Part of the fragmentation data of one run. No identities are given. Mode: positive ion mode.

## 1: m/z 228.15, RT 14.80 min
{"mz": [195.114, 123.112, 119.082, 109.098, 107.084, 105.068, 105.065, 93.067, 91.051, 81.068, 79.052, 77.038, 77.036, 55.052], "intensity": [100.0, 61.2, 75.7, 52.4, 52.9, 65.5, 63.9, 91.2, 61.2, 78.5, 87.3, 54.1, 64.7, 82.5]}

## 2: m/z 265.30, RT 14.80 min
{"mz": [256.299, 256.267, 256.258, 211.131, 211.127, 195.099, 165.047, 157.099, 141.087, 105.070, 81.068, 67.053, 57.070, 57.067], "intensity": [71.1, 64.9, 91.0, 83.4, 73.5, 91.9, 100.0, 62.1, 67.2, 78.0, 76.2, 61.4, 64.7, 87.5]}

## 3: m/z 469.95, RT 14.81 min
{"mz": [465.311, 461.181, 460.181, 459.178, 445.205, 444.213, 443.205, 142.937], "intensity": [5.4, 9.5, 13.3, 100.0, 4.5, 12.2, 78.7, 6.3]}

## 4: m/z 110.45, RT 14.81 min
{"mz": [93.044, 91.052, 80.974, 80.972, 80.969, 79.053, 77.037, 67.053, 65.037, 62.928, 59.072, 58.064, 55.052, 51.022], "intensity": [9.5, 13.8, 8.3, 12.6, 7.9, 14.6, 14.7, 15.5, 13.7, 29.5, 30.8, 100.0, 17.7, 8.5]}

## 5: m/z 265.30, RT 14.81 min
{"mz": [256.260, 225.147, 211.131, 195.101, 195.095, 165.047, 124.039, 105.068, 93.069, 81.067, 71.082, 57.070, 57.068, 55.053], "intensity": [44.5, 55.6, 70.5, 56.4, 70.0, 100.0, 53.1, 45.5, 46.7, 46.6, 44.8, 61.9, 83.3, 53.8]}

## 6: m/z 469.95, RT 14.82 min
{"mz": [465.308, 461.181, 460.181, 459.178, 445.205, 444.207, 443.205, 142.937], "intensity": [6.1, 8.9, 13.3, 100.0, 4.6, 14.0, 80.6, 6.2]}

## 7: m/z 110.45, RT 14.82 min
{"mz": [93.042, 91.054, 80.972, 79.053, 77.038, 77.036, 67.053, 65.037, 64.926, 62.927, 59.072, 58.065, 55.053, 51.022], "intensity": [10.9, 11.0, 13.4, 13.3, 22.9, 12.8, 12.7, 15.5, 10.4, 35.9, 34.8, 100.0, 19.6, 8.1]}

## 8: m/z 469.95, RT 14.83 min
{"mz": [465.308, 461.178, 460.180, 459.181, 445.202, 444.213, 443.208, 142.937], "intensity": [3.6, 9.2, 14.7, 100.0, 4.0, 12.3, 83.0, 5.3]}

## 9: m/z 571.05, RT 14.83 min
{"mz": [536.238, 535.266, 535.247, 535.234, 535.227, 535.218, 525.297, 525.265, 515.300, 515.294, 513.313, 513.304, 164.924, 164.917], "intensity": [27.8, 26.7, 45.7, 81.3, 100.0, 49.6, 25.3, 26.9, 30.8, 28.0, 35.5, 40.9, 37.8, 38.1]}

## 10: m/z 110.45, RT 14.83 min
{"mz": [93.046, 93.042, 91.054, 91.051, 80.973, 79.052, 77.037, 67.052, 65.037, 64.925, 62.928, 59.072, 58.064, 55.053], "intensity": [11.7, 8.3, 11.5, 10.1, 13.0, 13.9, 15.4, 11.8, 11.7, 8.3, 28.2, 34.6, 100.0, 19.2]}

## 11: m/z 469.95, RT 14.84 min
{"mz": [465.308, 461.181, 460.186, 459.181, 445.199, 444.207, 443.205, 142.935], "intensity": [5.1, 10.6, 14.4, 100.0, 4.7, 12.2, 78.2, 5.2]}

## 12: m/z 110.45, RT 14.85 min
{"mz": [93.046, 91.055, 91.051, 80.972, 79.055, 79.052, 77.037, 67.052, 65.037, 62.927, 59.072, 58.064, 55.053, 51.022], "intensity": [7.1, 8.9, 7.4, 13.0, 9.8, 10.1, 13.6, 10.4, 9.8, 25.8, 25.4, 100.0, 16.7, 6.7]}

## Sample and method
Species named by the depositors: Water
Sample: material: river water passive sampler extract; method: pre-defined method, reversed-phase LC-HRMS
